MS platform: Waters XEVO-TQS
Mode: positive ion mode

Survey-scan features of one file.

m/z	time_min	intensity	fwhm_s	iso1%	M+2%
349.800	1.27	2.6e7	25	-	-
238.559	1.27	2.6e7	70	-	-
207.133	1.27	2.6e7	66	-	-
345.832	1.27	2.6e7	35	-	-
345.768	1.27	2.6e7	35	-	-
347.944	1.27	2.5e7	22	-	-
345.896	1.27	2.5e7	32	-	-
208.925	1.27	2.5e7	70	-	-
345.640	1.27	2.5e7	22	-	-
184.795	1.27	2.4e7	70	-	-
347.432	1.27	2.4e7	22	-	-
206.621	1.27	2.4e7	66	-	-
239.135	1.27	2.4e7	73	-	-
184.987	1.27	2.4e7	73	-	-
345.448	1.27	2.4e7	22	-	-
349.992	1.27	2.4e7	25	-	-
208.797	1.27	2.3e7	66	-	-
349.480	1.27	2.3e7	22	-	-
345.512	1.27	2.3e7	25	-	-
208.989	1.27	2.3e7	73	-	-
184.667	1.27	2.2e7	70	-	-
206.493	1.27	2.2e7	63	-	-
349.416	1.27	2.2e7	35	-	-
348.008	1.27	2.2e7	19	-	-
349.928	1.27	2.1e7	38	-	-
345.960	1.27	2.1e7	41	-	-
347.304	1.27	2.1e7	25	-	-
349.352	1.27	2.1e7	25	-	-
347.368	1.27	2.1e7	25	-	-
240.927	1.27	2.1e7	66	-	-
166.489	1.27	2.0e7	73	-	-
185.947	1.27	2.0e7	63	-	-
209.117	1.27	2.0e7	54	-	-
345.384	1.27	2.0e7	41	-	-
164.889	1.27	1.9e7	63	-	-
164.953	1.27	1.9e7	70	-	-
346.024	1.27	1.9e7	25	-	-
164.697	1.27	1.9e7	70	-	-
349.288	1.27	1.9e7	19	-	-
208.669	1.27	1.8e7	79	-	-
208.605	1.27	1.8e7	70	-	-
345.320	1.27	1.8e7	35	-	-
119.766	1.27	1.7e7	57	-	-
164.761	1.27	1.7e7	79	-	-
119.830	1.27	1.7e7	57	-	-
350.056	1.27	1.7e7	19	-	-
168.281	1.27	1.7e7	63	-	-
241.119	1.27	1.7e7	66	-	-
348.072	1.27	1.7e7	22	-	-
240.607	1.27	1.6e7	63	-	-
239.263	1.27	1.6e7	57	-	-
181.275	1.27	1.6e7	79	-	-
208.477	1.27	1.6e7	60	-	-
347.240	1.27	1.5e7	38	-	-
119.638	1.27	1.5e7	57	-	-
345.256	1.27	1.4e7	25	-	-
351.528	1.27	1.4e7	41	-	-
207.645	1.27	1.4e7	60	-	-
119.894	1.27	1.4e7	63	-	-
121.814	1.27	1.4e7	70	-	-
351.848	1.27	1.4e7	38	-	-
185.179	1.27	1.4e7	70	-	-
242.911	1.27	1.4e7	66	-	-
180.378	1.27	1.3e7	73	-	-
120.150	1.27	1.3e7	63	-	-
351.784	1.27	1.3e7	28	-	-
181.082	1.32	4.3e7	82	-	-
182.811	1.32	3.3e7	73	-	-
166.873	1.32	3.2e7	63	-	-
184.027	1.32	3.0e7	73	-	-
166.745	1.32	2.9e7	63	-	-
167.001	1.32	2.8e7	70	-	-
167.129	1.32	2.4e7	66	-	-
240.991	1.32	1.7e7	73	-	-
349.224	1.32	1.6e7	38	-	-
184.219	1.32	1.5e7	70	-	-
350.632	1.32	1.3e7	51	-	-
166.937	1.37	3.2e7	70	-	-
183.707	1.37	2.8e7	73	-	-
166.425	1.37	1.9e7	60	-	-
158.041	1.37	1.7e7	85	-	-
198.684	1.48	2.0e7	82	-	-
157.657	1.48	1.8e7	82	-	-
207.709	1.48	1.4e7	60	-	-
207.837	1.48	1.4e7	70	-	-
198.492	1.48	1.3e7	82	-	-
157.977	1.69	2.2e7	79	-	-
157.849	1.69	1.9e7	82	-	-
158.105	1.69	1.7e7	85	-	-
157.593	1.69	1.7e7	82	-	-
198.812	1.74	2.3e7	82	-	-
198.556	1.74	1.8e7	82	-	-
360.041	1.85	5.8e7	22	-	-
360.361	1.85	5.3e7	25	-	-
360.937	1.85	1.9e7	25	-	-
360.745	1.85	1.6e7	25	-	-
157.529	1.85	1.5e7	82	-	-
361.449	1.85	1.3e7	28	-	-
332.135	1.90	8.8e7	28	-	-
332.071	1.90	8.3e7	28	-	-
331.943	1.90	8.3e7	28	-	-
332.007	1.90	7.9e7	32	-	-
332.263	1.90	7.8e7	28	-	-
331.879	1.90	7.6e7	32	-	-
332.391	1.90	7.0e7	28	-	-
331.815	1.90	6.9e7	28	-	-
331.751	1.90	6.6e7	28	-	-
360.105	1.90	5.6e7	25	-	-
332.455	1.90	5.5e7	32	-	-
360.233	1.90	5.4e7	22	-	-
360.169	1.90	5.4e7	25	-	-
359.913	1.90	5.2e7	22	-	-
360.297	1.90	5.1e7	25	-	-
359.977	1.90	5.0e7	25	-	-
359.849	1.90	4.9e7	25	-	-
331.687	1.90	4.6e7	32	-	-
359.785	1.90	4.3e7	25	-	-
360.425	1.90	4.1e7	25	-	-
359.721	1.90	3.7e7	25	-	-
332.519	1.90	3.5e7	32	-	-
360.489	1.90	3.2e7	28	-	-
331.623	1.90	2.9e7	32	-	-
359.657	1.90	2.7e7	25	-	-
333.031	1.90	2.7e7	28	-	-
332.583	1.90	2.5e7	28	-	-
360.553	1.90	2.3e7	28	-	-
333.287	1.90	2.3e7	28	-	-
333.351	1.90	2.3e7	28	-	-
333.095	1.90	2.2e7	28	-	-
332.839	1.90	2.1e7	32	-	-
332.775	1.90	2.1e7	25	-	-
332.711	1.90	2.0e7	35	-	-
361.065	1.90	1.9e7	22	-	-
332.647	1.90	1.9e7	32	-	-
360.873	1.90	1.9e7	28	-	-
333.415	1.90	1.8e7	44	-	-
361.001	1.90	1.8e7	28	-	-
361.129	1.90	1.7e7	25	-	-
139.543	1.90	1.6e7	82	-	-
361.257	1.90	1.6e7	25	-	-
361.321	1.90	1.5e7	22	-	-
360.617	1.90	1.5e7	25	-	-
360.681	1.90	1.5e7	28	-	-
361.193	1.90	1.5e7	22	-	-
333.479	1.90	1.3e7	32	-	-
361.385	1.90	1.3e7	25	-	-
332.199	1.95	8.4e7	28	-	-
332.327	1.95	7.3e7	32	-	-
333.159	1.95	2.4e7	28	-	-
332.903	1.95	2.3e7	35	-	-
332.967	1.95	2.2e7	35	-	-
333.223	1.95	2.1e7	28	-	-
304.164	1.95	1.8e7	41	-	-
304.292	1.95	1.7e7	38	-	-
304.228	1.95	1.7e7	41	-	-
304.356	1.95	1.6e7	38	-	-
360.809	1.95	1.5e7	28	-	-
303.780	1.95	1.4e7	41	-	-
359.593	1.95	1.4e7	28	-	-
303.716	1.95	1.3e7	38	-	-
198.876	2.00	2.2e7	82	-	-
304.100	2.00	1.7e7	38	-	-
303.908	2.00	1.6e7	44	-	-
303.844	2.06	1.6e7	38	-	-
303.972	2.06	1.5e7	41	-	-
304.420	2.11	1.4e7	35	-	-
304.036	2.21	1.7e7	38	-	-
136.023	2.53	8.0e7	16	-	-
135.959	2.53	7.6e7	16	-	-
136.087	2.53	7.3e7	16	-	-
135.767	2.53	7.1e7	16	-	-
135.895	2.53	6.9e7	16	-	-
136.151	2.53	6.8e7	16	-	-
135.831	2.53	6.7e7	16	-	-
135.703	2.53	6.6e7	16	-	-
136.215	2.53	5.9e7	16	-	-
135.639	2.53	5.7e7	16	-	-
135.575	2.53	4.2e7	16	-	-
136.279	2.53	4.2e7	16	-	-
135.511	2.53	2.8e7	16	-	-
136.343	2.53	2.0e7	16	-	-
199.132	2.64	2.2e7	44	-	-
117.653	2.69	4.5e7	35	-	-
117.525	2.69	1.7e7	28	-	-
117.589	2.74	3.4e7	35	-	-
118.037	2.79	7.2e7	32	-	-
117.909	2.79	7.1e7	32	-	-
118.165	2.79	7.0e7	32	-	-
118.101	2.79	6.7e7	35	-	-
117.845	2.79	6.3e7	35	-	-
118.229	2.79	5.8e7	32	-	-
117.717	2.79	5.4e7	35	-	-
118.293	2.79	4.4e7	32	-	-
118.357	2.79	2.6e7	28	-	-
117.973	2.85	7.5e7	35	-	-
117.781	2.85	5.8e7	38	-	-
198.556	2.85	1.9e7	57	-	-
179.034	2.90	1.2e8	19	-	-
178.970	2.90	1.2e8	19	-	-
178.842	2.90	1.1e8	19	-	-
178.906	2.90	1.1e8	19	-	-
179.098	2.90	1.1e8	19	-	-
178.778	2.90	1.1e8	19	-	-
178.714	2.90	1.0e8	19	-	-
178.650	2.90	9.5e7	19	-	-
179.162	2.90	9.4e7	19	-	-
178.586	2.90	8.6e7	19	-	-
178.522	2.90	7.6e7	19	-	-
179.226	2.90	6.6e7	19	-	-
178.458	2.90	5.4e7	19	-	-
161.753	2.90	4.2e7	22	-	-
162.009	2.90	4.1e7	22	-	-
179.290	2.90	4.0e7	19	-	-
161.689	2.90	4.0e7	25	-	-
267.809	2.90	4.0e7	32	-	-
161.881	2.90	3.9e7	28	-	-
162.073	2.90	3.9e7	25	-	-
267.745	2.90	3.8e7	32	-	-
161.945	2.90	3.7e7	28	-	-
267.937	2.90	3.6e7	32	-	-
161.817	2.90	3.6e7	28	-	-
267.873	2.90	3.6e7	32	-	-
267.681	2.90	3.6e7	32	-	-
161.625	2.90	3.5e7	22	-	-
267.617	2.90	3.5e7	32	-	-
269.858	2.90	3.5e7	25	-	-
269.666	2.90	3.4e7	25	-	-
269.986	2.90	3.4e7	25	-	-
269.730	2.90	3.3e7	25	-	-
162.137	2.90	3.2e7	28	-	-
270.050	2.90	3.2e7	19	-	-
267.489	2.90	3.2e7	32	-	-
161.497	2.90	3.1e7	25	-	-
268.001	2.90	3.1e7	32	-	-
268.065	2.90	3.1e7	32	-	-
269.602	2.90	3.1e7	22	-	-
269.794	2.90	3.1e7	25	-	-
269.922	2.90	3.0e7	25	-	-
161.561	2.90	3.0e7	25	-	-
267.553	2.90	3.0e7	32	-	-
269.538	2.90	2.9e7	32	-	-
267.425	2.90	2.9e7	28	-	-
269.474	2.90	2.8e7	25	-	-
269.410	2.90	2.5e7	25	-	-
162.201	2.90	2.4e7	32	-	-
268.129	2.90	2.3e7	32	-	-
178.394	2.90	2.3e7	22	-	-
270.114	2.90	2.2e7	28	-	-
161.433	2.90	2.1e7	19	-	-
267.361	2.90	2.1e7	32	-	-
269.346	2.90	2.0e7	28	-	-
144.792	2.90	1.9e7	32	-	-
144.856	2.90	1.7e7	32	-	-
144.728	2.90	1.7e7	32	-	-
270.178	2.90	1.6e7	32	-	-
144.920	2.90	1.6e7	35	-	-
179.354	2.90	1.6e7	32	-	-
144.664	2.90	1.6e7	35	-	-
145.048	2.90	1.5e7	35	-	-
268.193	2.90	1.5e7	32	-	-
144.600	2.90	1.5e7	35	-	-
162.265	2.90	1.5e7	38	-	-
250.976	2.90	1.4e7	32	-	-
250.912	2.90	1.4e7	32	-	-
252.832	2.90	1.4e7	28	-	-
144.536	2.90	1.4e7	32	-	-
155.032	2.90	1.3e7	28	-	-
250.528	2.90	1.3e7	41	-	-
252.704	2.90	1.3e7	32	-	-
250.848	2.90	1.3e7	32	-	-
154.968	2.90	1.3e7	28	-	-
252.960	2.90	1.3e7	32	-	-
163.929	2.95	1.2e8	28	-	-
163.737	2.95	1.1e8	25	-	-
167.705	2.95	3.7e7	28	-	-
204.956	2.95	3.2e7	28	-	-
165.401	2.95	2.9e7	28	-	-
199.068	2.95	2.6e7	44	-	-
198.684	2.95	2.6e7	44	-	-
198.620	2.95	2.3e7	44	-	-
204.508	2.95	2.2e7	28	-	-
205.148	2.95	2.1e7	28	-	-
199.196	2.95	1.9e7	41	-	-
164.313	2.95	1.8e7	32	-	-
205.212	2.95	1.8e7	28	-	-
206.685	2.95	1.8e7	28	-	-
167.385	2.95	1.7e7	28	-	-
144.984	2.95	1.5e7	35	-	-
286.819	2.95	1.4e7	32	-	-
207.133	2.95	1.4e7	28	-	-
206.493	2.95	1.3e7	22	-	-
163.801	3.01	1.2e8	28	-	-
163.865	3.01	1.1e8	28	-	-
163.993	3.01	1.1e8	28	-	-
163.609	3.01	1.1e8	28	-	-
163.673	3.01	1.1e8	25	-	-
164.057	3.01	1.1e8	28	-	-
163.545	3.01	9.7e7	28	-	-
164.121	3.01	9.1e7	28	-	-
163.481	3.01	8.3e7	28	-	-
164.185	3.01	6.6e7	28	-	-
165.977	3.01	6.5e7	28	-	-
163.417	3.01	6.5e7	25	-	-
166.041	3.01	6.2e7	28	-	-
167.897	3.01	4.0e7	28	-	-
168.025	3.01	3.9e7	28	-	-
166.169	3.01	3.9e7	28	-	-
167.833	3.01	3.9e7	28	-	-
167.641	3.01	3.9e7	28	-	-
167.769	3.01	3.8e7	28	-	-
164.249	3.01	3.5e7	28	-	-
167.577	3.01	3.5e7	28	-	-
204.892	3.01	3.4e7	28	-	-
204.764	3.01	3.1e7	28	-	-
167.513	3.01	3.0e7	28	-	-
204.828	3.01	2.9e7	28	-	-
204.700	3.01	2.8e7	28	-	-
204.636	3.01	2.7e7	28	-	-
205.084	3.01	2.6e7	28	-	-
168.153	3.01	2.6e7	28	-	-
198.812	3.01	2.5e7	44	-	-
204.572	3.01	2.3e7	28	-	-
163.353	3.01	2.2e7	25	-	-
262.881	3.01	2.0e7	16	-	-
262.817	3.01	1.9e7	22	-	-
207.005	3.01	1.8e7	28	-	-
206.749	3.01	1.8e7	25	-	-
206.813	3.01	1.8e7	25	-	-
207.069	3.01	1.7e7	28	-	-
262.753	3.01	1.7e7	32	-	-
286.691	3.01	1.6e7	19	-	-
198.492	3.01	1.6e7	44	-	-
286.755	3.01	1.5e7	22	-	-
262.561	3.01	1.5e7	44	-	-
262.945	3.01	1.5e7	35	-	-
286.947	3.01	1.5e7	19	-	-
286.627	3.01	1.5e7	25	-	-
160.025	3.01	1.4e7	41	-	-
263.009	3.01	1.4e7	28	-	-
262.689	3.01	1.4e7	28	-	-
286.883	3.01	1.4e7	25	-	-
262.625	3.01	1.4e7	28	-	-
208.861	3.01	1.3e7	25	-	-
208.925	3.01	1.3e7	28	-	-
287.011	3.01	1.3e7	22	-	-
208.797	3.01	1.3e7	25	-	-
208.669	3.01	1.3e7	22	-	-
159.897	3.01	1.3e7	47	-	-
208.733	3.01	1.3e7	25	-	-
165.849	3.06	6.3e7	28	-	-
165.785	3.06	6.3e7	28	-	-
165.913	3.06	6.2e7	28	-	-
165.657	3.06	5.9e7	28	-	-
165.721	3.06	5.9e7	28	-	-
165.593	3.06	5.5e7	28	-	-
166.105	3.06	5.4e7	28	-	-
165.529	3.06	5.3e7	28	-	-
165.465	3.06	4.1e7	28	-	-
167.961	3.06	4.0e7	28	-	-
168.089	3.06	3.4e7	28	-	-
205.020	3.06	2.8e7	28	-	-
167.449	3.06	2.6e7	28	-	-
198.876	3.06	2.6e7	44	-	-
141.655	3.06	2.6e7	28	-	-
198.940	3.06	2.5e7	47	-	-
198.748	3.06	2.4e7	44	-	-
206.877	3.06	2.0e7	28	-	-
166.937	3.06	2.0e7	25	-	-
206.941	3.06	1.9e7	32	-	-
204.444	3.06	1.8e7	28	-	-
167.001	3.06	1.8e7	32	-	-
206.557	3.06	1.6e7	28	-	-
168.217	3.06	1.5e7	28	-	-
166.553	3.06	1.5e7	28	-	-
206.621	3.06	1.5e7	28	-	-
174.810	3.06	1.4e7	19	-	-
200.796	3.06	1.4e7	60	-	-
159.769	3.06	1.4e7	44	-	-
159.833	3.06	1.4e7	41	-	-
174.938	3.06	1.4e7	25	-	-
200.988	3.06	1.4e7	60	-	-
175.002	3.06	1.3e7	19	-	-
159.641	3.06	1.3e7	28	-	-
174.874	3.06	1.3e7	19	-	-
199.004	3.11	2.6e7	44	-	-
141.911	3.11	2.6e7	25	-	-
141.783	3.11	2.4e7	25	-	-
142.103	3.11	2.3e7	22	-	-
141.847	3.11	2.3e7	35	-	-
141.975	3.11	2.3e7	28	-	-
142.039	3.11	2.2e7	38	-	-
166.233	3.11	2.2e7	32	-	-
141.591	3.11	2.1e7	22	-	-
167.065	3.11	1.8e7	28	-	-
166.809	3.11	1.8e7	28	-	-
142.167	3.11	1.8e7	25	-	-
166.681	3.11	1.7e7	28	-	-
166.617	3.11	1.7e7	32	-	-
166.745	3.11	1.7e7	28	-	-
166.873	3.11	1.7e7	32	-	-
